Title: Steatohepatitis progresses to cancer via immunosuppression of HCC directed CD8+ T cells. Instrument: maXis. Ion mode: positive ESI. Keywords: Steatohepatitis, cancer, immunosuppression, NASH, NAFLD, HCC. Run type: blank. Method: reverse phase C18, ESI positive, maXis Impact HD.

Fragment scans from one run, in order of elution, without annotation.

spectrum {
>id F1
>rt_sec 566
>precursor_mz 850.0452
ProductMz Relative
175.989 3
206.970 3
227.923 4
240.969 3
242.990 3
247.129 4
273.881 4
288.924 4
299.932 5
320.907 4
328.986 3
337.946 3
431.946 5
441.189 4
463.196 5
471.954 6
472.945 5
488.240 4
505.484 5
523.957 3
543.971 7
581.942 3
584.995 4
600.966 4
675.974 11
676.980 4
678.969 3
711.544 3
715.248 4
757.195 4
806.847 4
808.003 100
809.006 14
810.009 3
834.996 4
850.042 32
}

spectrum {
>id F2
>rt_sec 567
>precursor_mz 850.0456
ProductMz Relative
90.978 4
147.064 3
158.970 4
183.952 3
201.127 3
227.173 3
228.133 4
236.076 3
256.954 4
263.127 6
264.928 3
296.208 3
319.940 3
337.205 3
337.942 4
352.073 3
393.017 3
393.761 3
399.971 3
418.272 3
420.710 3
451.948 6
492.746 3
577.523 3
655.913 3
671.426 3
675.966 10
678.945 3
681.093 3
741.929 3
744.160 4
765.509 3
807.996 100
809.003 18
809.980 3
850.042 66
}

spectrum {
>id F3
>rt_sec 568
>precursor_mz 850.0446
ProductMz Relative
175.985 8
207.954 3
245.941 6
246.923 3
265.006 3
299.929 4
300.265 4
310.851 3
319.930 6
348.924 3
366.126 4
366.773 5
374.975 3
394.220 5
397.265 4
451.943 4
451.974 5
453.829 4
471.959 7
489.720 4
543.952 4
635.961 4
651.692 4
655.963 5
675.983 14
759.435 4
783.964 3
785.969 4
805.963 4
806.947 5
807.692 4
808.000 100
809.001 27
846.187 4
847.111 6
850.053 55
}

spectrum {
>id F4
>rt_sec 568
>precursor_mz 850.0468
ProductMz Relative
175.993 3
184.083 4
194.966 3
212.916 3
240.002 3
299.933 3
313.276 3
314.216 4
319.924 6
321.866 3
379.339 3
381.083 3
409.133 4
411.945 8
421.969 3
451.945 4
500.262 6
503.991 3
523.958 3
543.968 7
563.952 4
564.970 4
583.976 4
655.956 6
675.970 9
676.000 10
677.864 4
681.002 4
693.987 6
756.312 3
787.906 3
808.002 100
809.004 9
809.064 3
810.013 4
850.045 53
}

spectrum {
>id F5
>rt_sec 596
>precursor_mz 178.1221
ProductMz Relative
94.894 7
116.996 11
119.048 16
135.089 10
135.928 7
142.994 6
158.998 8
178.120 100
}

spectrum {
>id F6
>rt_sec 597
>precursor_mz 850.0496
ProductMz Relative
175.984 4
212.914 4
215.973 4
233.164 4
236.959 4
292.074 5
292.875 4
299.840 4
312.038 4
356.887 4
388.974 4
413.270 5
414.274 4
431.938 5
468.124 4
471.953 4
489.558 4
494.923 4
523.951 8
541.746 4
563.963 5
572.353 5
580.776 4
660.850 7
660.976 4
675.986 5
759.432 4
763.344 5
807.825 4
808.000 100
808.948 5
808.999 20
810.007 10
833.410 4
835.017 5
850.051 33
}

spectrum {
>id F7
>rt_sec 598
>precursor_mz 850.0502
ProductMz Relative
139.052 3
154.932 4
164.016 3
185.136 4
245.937 14
248.921 3
249.157 4
252.271 4
258.971 4
299.287 4
299.963 4
315.228 4
359.958 3
366.130 3
431.954 5
452.957 5
471.962 4
542.469 4
543.959 6
563.973 7
603.379 3
627.407 4
635.988 3
644.981 3
653.052 5
675.983 14
709.420 3
745.220 4
801.915 5
807.938 10
808.002 100
808.923 5
809.005 20
810.001 4
847.102 5
850.046 44
}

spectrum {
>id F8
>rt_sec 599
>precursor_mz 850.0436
ProductMz Relative
86.098 4
209.949 3
214.250 4
215.139 8
215.971 3
234.967 4
248.908 3
258.953 6
284.899 4
289.948 4
315.198 4
319.928 8
320.928 5
396.150 5
399.159 4
412.943 5
451.958 4
461.223 4
504.803 4
556.223 6
583.963 4
629.741 5
652.261 4
658.354 4
675.984 13
693.974 4
717.481 4
797.997 5
799.212 5
808.006 100
808.126 4
809.014 15
810.009 6
815.762 4
847.453 5
850.050 90
}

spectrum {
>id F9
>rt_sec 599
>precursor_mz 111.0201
ProductMz Relative
78.998 53
87.003 93
87.949 26
89.004 45
96.007 27
97.010 94
98.014 32
99.014 35
101.952 33
102.023 40
106.015 100
107.014 48
109.018 79
}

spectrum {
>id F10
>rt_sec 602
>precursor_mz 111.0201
ProductMz Relative
87.005 21
88.023 22
89.026 22
96.007 42
96.102 7
97.009 100
97.026 27
97.110 14
98.011 27
99.011 44
99.929 12
99.968 16
99.998 11
100.013 22
105.015 18
106.015 29
107.020 18
109.019 69
}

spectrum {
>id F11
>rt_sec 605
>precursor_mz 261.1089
ProductMz Relative
80.949 13
94.002 13
129.124 28
150.098 11
163.980 6
177.087 11
192.995 4
195.962 5
200.864 13
200.979 13
203.200 10
207.134 11
212.252 9
217.140 12
221.155 5
224.949 15
227.165 13
232.974 7
239.008 11
243.046 7
258.098 7
261.112 100
}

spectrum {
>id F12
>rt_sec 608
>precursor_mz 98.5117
ProductMz Relative
77.998 43
87.002 30
88.996 29
96.008 100
97.010 87
}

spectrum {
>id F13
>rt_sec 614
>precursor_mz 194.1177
ProductMz Relative
107.051 5
120.050 4
134.017 4
135.043 14
139.984 7
148.992 5
168.944 3
169.954 2
170.945 5
170.995 4
181.056 4
187.957 5
194.121 100
}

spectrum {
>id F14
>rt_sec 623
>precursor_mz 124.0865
ProductMz Relative
113.961 1
124.087 100
}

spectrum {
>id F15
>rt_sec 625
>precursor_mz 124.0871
ProductMz Relative
123.092 7
124.039 15
124.086 100
124.152 1
}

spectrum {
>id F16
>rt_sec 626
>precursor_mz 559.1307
ProductMz Relative
151.044 4
164.932 3
175.959 2
198.911 2
225.060 3
226.949 2
227.879 2
247.929 3
268.994 3
275.165 4
285.009 2
286.024 2
297.016 3
298.948 1
301.056 5
314.931 2
340.855 3
355.077 2
357.065 4
358.070 1
372.106 5
373.088 8
374.107 7
418.749 3
446.122 2
447.076 2
475.188 2
485.024 2
504.974 2
509.904 2
514.893 2
519.787 2
521.145 2
537.843 2
543.190 2
559.130 100
}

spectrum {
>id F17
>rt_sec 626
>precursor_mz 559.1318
ProductMz Relative
149.052 1
162.014 1
184.888 1
209.009 1
223.063 2
224.071 2
225.040 3
225.059 3
226.065 1
268.991 2
285.009 2
298.074 1
300.080 1
301.144 1
302.061 1
312.812 1
350.031 1
366.135 1
372.099 5
373.100 6
373.135 1
374.096 5
376.081 2
377.085 1
379.114 1
385.226 1
411.340 1
448.135 1
515.005 1
540.483 1
543.517 1
549.016 1
554.181 2
554.465 1
557.386 1
559.131 100
}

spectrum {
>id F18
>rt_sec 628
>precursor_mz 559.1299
ProductMz Relative
114.054 1
159.010 1
172.884 1
183.025 1
187.929 1
200.855 1
223.065 4
224.000 1
226.065 1
265.035 1
265.076 1
274.132 1
280.968 1
283.050 1
285.008 4
286.005 1
286.983 1
288.003 1
299.058 2
299.173 1
301.060 2
302.066 1
357.058 1
372.110 1
373.101 3
374.107 1
375.103 1
389.946 1
405.002 1
426.011 1
427.844 1
451.946 1
475.974 1
489.120 1
511.190 1
559.130 100
}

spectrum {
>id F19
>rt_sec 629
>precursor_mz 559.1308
ProductMz Relative
169.034 1
190.990 1
205.041 1
207.041 2
208.031 1
223.067 2
224.066 2
225.047 3
226.042 1
227.033 1
283.046 1
287.016 1
299.074 1
300.089 2
306.866 1
336.111 1
355.038 1
355.070 1
357.067 2
372.097 2
373.096 6
374.097 2
376.085 1
403.039 1
428.364 1
448.998 1
493.389 1
517.510 1
518.987 2
521.128 1
530.108 1
535.010 1
539.249 1
554.506 1
557.611 1
559.130 100
}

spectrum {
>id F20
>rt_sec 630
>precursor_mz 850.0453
ProductMz Relative
173.990 3
226.949 4
243.109 4
243.141 4
299.928 6
307.840 4
317.145 3
319.918 4
320.909 5
339.201 4
339.935 9
348.163 4
414.292 8
414.775 6
431.947 3
451.948 3
474.946 4
477.200 3
549.919 3
620.040 3
631.811 4
655.974 5
675.985 10
676.977 4
729.945 3
730.352 6
785.946 5
804.628 4
807.500 4
807.883 4
807.995 100
808.794 4
809.018 14
810.025 5
846.493 4
850.044 49
}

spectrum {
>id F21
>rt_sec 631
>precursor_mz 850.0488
ProductMz Relative
130.083 6
155.983 5
186.081 4
229.905 6
234.962 4
247.095 4
256.990 6
286.984 5
291.939 4
306.888 4
319.943 8
327.224 4
354.108 6
381.208 6
382.216 4
459.943 5
460.995 4
461.992 5
491.162 4
543.956 5
563.968 6
657.977 4
675.970 12
693.811 5
693.988 5
718.585 6
723.011 5
737.970 4
767.979 4
807.899 5
808.002 100
808.797 4
808.900 5
809.000 17
848.483 4
850.047 31
}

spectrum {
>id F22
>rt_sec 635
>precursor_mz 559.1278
ProductMz Relative
192.999 4
223.066 6
228.034 6
238.901 3
240.992 3
283.052 4
284.834 4
286.024 5
297.847 3
299.082 3
301.052 3
313.013 5
332.932 4
339.295 5
344.890 4
346.794 3
355.073 4
357.041 8
371.107 2
374.095 6
381.087 8
394.968 6
416.032 5
437.828 4
450.229 4
455.710 4
504.223 5
516.830 5
525.570 7
559.130 100
}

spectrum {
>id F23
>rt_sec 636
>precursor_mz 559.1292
ProductMz Relative
166.980 6
191.001 3
194.016 5
201.042 8
220.938 9
223.068 11
225.062 8
227.036 6
233.011 3
266.905 7
268.009 4
277.803 4
281.056 8
288.910 5
295.867 3
299.061 5
301.062 4
302.060 4
308.944 4
356.049 4
361.029 3
363.223 6
364.002 4
365.149 4
373.093 5
374.092 4
375.041 3
396.121 4
439.788 5
488.944 9
503.316 7
505.728 6
521.193 4
539.000 6
539.851 6
559.130 100
}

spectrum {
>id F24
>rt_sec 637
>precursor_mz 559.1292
ProductMz Relative
80.948 7
151.006 7
161.020 4
164.929 5
169.047 7
176.979 6
223.081 11
225.021 10
228.036 6
255.977 10
298.241 9
301.056 9
317.056 5
332.946 9
340.226 7
352.903 4
372.118 8
375.226 7
375.716 6
399.164 5
415.280 7
418.178 5
442.071 4
459.205 5
474.401 7
510.755 4
520.875 4
559.127 100
}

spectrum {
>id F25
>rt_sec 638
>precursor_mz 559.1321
ProductMz Relative
90.977 8
161.025 8
176.979 6
198.933 5
216.920 3
224.065 7
225.035 6
226.059 8
227.063 5
234.015 7
241.048 9
259.006 3
265.271 5
266.997 4
273.958 11
281.147 3
327.289 5
345.238 4
355.077 6
416.053 9
519.759 4
521.981 5
555.486 6
557.145 5
557.428 5
559.130 100
}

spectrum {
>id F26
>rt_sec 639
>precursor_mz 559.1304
ProductMz Relative
90.977 7
122.109 6
186.909 7
220.934 5
224.065 5
229.954 8
282.272 5
284.005 7
301.063 10
302.065 9
305.896 7
357.074 6
374.102 8
388.323 7
425.156 8
466.105 12
478.549 8
485.137 6
488.139 6
489.802 5
497.733 7
511.890 8
551.534 6
551.692 8
557.111 6
559.131 100
}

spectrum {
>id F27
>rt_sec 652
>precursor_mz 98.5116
ProductMz Relative
88.004 38
92.942 31
97.008 100
}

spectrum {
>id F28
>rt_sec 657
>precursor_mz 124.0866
ProductMz Relative
107.060 2
124.087 100
}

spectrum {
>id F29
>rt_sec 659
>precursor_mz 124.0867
ProductMz Relative
102.957 3
124.087 100
}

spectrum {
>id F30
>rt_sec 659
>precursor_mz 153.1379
ProductMz Relative
106.063 12
153.141 100
}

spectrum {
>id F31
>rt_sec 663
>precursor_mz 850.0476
ProductMz Relative
136.071 5
187.950 4
201.105 5
206.095 5
213.164 7
253.925 5
258.948 6
293.919 4
302.874 7
319.926 11
330.866 4
349.983 5
389.813 4
431.929 5
452.391 4
479.052 8
515.961 4
543.961 6
563.968 7
574.404 4
578.191 4
583.972 6
633.352 7
633.867 6
675.985 13
676.975 4
684.090 5
724.779 5
794.048 5
800.742 5
807.900 9
807.996 100
809.005 12
810.031 10
813.468 6
850.046 28
}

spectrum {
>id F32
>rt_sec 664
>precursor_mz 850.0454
ProductMz Relative
199.171 5
206.964 6
212.914 6
230.919 5
243.939 4
247.930 5
265.248 5
267.007 6
285.246 6
297.928 4
299.931 6
319.940 7
355.947 4
359.942 9
376.828 4
431.943 4
469.981 6
541.908 5
543.954 7
550.040 5
563.971 10
628.378 4
631.952 6
655.979 9
656.996 6
664.805 4
675.981 14
697.371 7
790.782 4
807.906 11
808.000 100
809.007 28
810.013 4
818.590 4
836.561 5
850.056 21
}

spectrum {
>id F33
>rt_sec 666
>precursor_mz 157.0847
ProductMz Relative
81.072 7
90.976 40
97.103 5
99.079 5
113.072 6
115.072 5
115.962 17
116.079 9
117.948 5
132.994 8
133.973 33
134.977 4
135.971 5
137.962 5
138.965 3
139.110 8
151.986 11
157.085 100
}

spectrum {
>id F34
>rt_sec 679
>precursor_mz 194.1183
ProductMz Relative
135.043 28
135.118 10
194.121 100
}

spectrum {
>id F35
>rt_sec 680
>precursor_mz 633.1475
ProductMz Relative
95.895 6
150.047 4
218.917 4
225.055 5
229.033 3
239.087 5
265.867 3
266.923 4
285.182 4
287.004 7
289.011 3
299.094 3
300.056 4
301.144 4
302.049 4
306.007 3
308.903 3
321.330 3
339.221 3
355.052 4
357.053 4
359.069 3
373.104 5
374.112 7
432.103 6
454.835 5
464.957 4
522.662 4
563.340 4
564.378 3
583.907 5
595.178 4
599.425 4
602.059 4
623.413 3
633.155 100
}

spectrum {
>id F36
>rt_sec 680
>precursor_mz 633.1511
ProductMz Relative
96.921 1
98.988 2
107.962 1
209.013 1
223.044 1
223.066 3
224.065 3
226.033 1
226.079 1
226.958 1
227.036 2
242.846 2
286.010 2
297.090 2
299.064 2
300.056 2
304.684 1
356.072 3
357.009 2
357.075 3
359.026 1
361.021 2
362.033 1
371.096 2
372.103 6
373.068 1
373.101 5
374.101 1
404.249 1
446.124 3
447.104 2
449.113 1
566.937 1
571.979 1
631.427 2
633.148 100
}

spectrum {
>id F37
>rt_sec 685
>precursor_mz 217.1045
ProductMz Relative
114.987 18
133.929 21
135.925 12
143.106 11
151.935 8
153.936 17
157.023 7
174.906 9
174.939 12
192.973 18
193.968 16
198.152 9
204.252 5
212.959 9
217.102 100
}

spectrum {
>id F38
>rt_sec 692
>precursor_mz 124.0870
ProductMz Relative
84.044 3
124.087 100
}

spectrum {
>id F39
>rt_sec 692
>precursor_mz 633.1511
ProductMz Relative
81.069 7
157.121 6
158.964 6
167.052 7
189.055 5
193.014 7
224.088 8
247.102 7
264.178 6
284.813 7
298.088 8
301.056 12
338.814 7
351.247 7
356.026 8
357.060 6
357.829 10
360.014 5
371.100 8
373.062 5
373.107 20
376.101 6
391.115 7
420.218 5
421.937 7
422.682 5
436.461 5
446.701 7
450.135 8
476.159 6
498.746 7
498.828 8
563.966 5
631.316 7
631.449 9
633.148 100
}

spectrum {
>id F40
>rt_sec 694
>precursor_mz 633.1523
ProductMz Relative
158.966 10
167.075 7
184.885 6
207.029 8
218.074 8
225.055 15
242.850 6
250.960 7
254.105 7
284.810 7
284.884 6
285.007 8
287.003 8
336.926 10
346.777 6
352.899 5
354.935 6
357.028 8
358.068 11
360.064 6
369.338 7
372.095 7
373.099 27
393.031 9
393.115 7
421.861 8
424.996 7
428.169 9
463.067 11
544.668 8
562.810 7
565.693 6
569.814 7
584.818 8
630.518 9
633.155 100
}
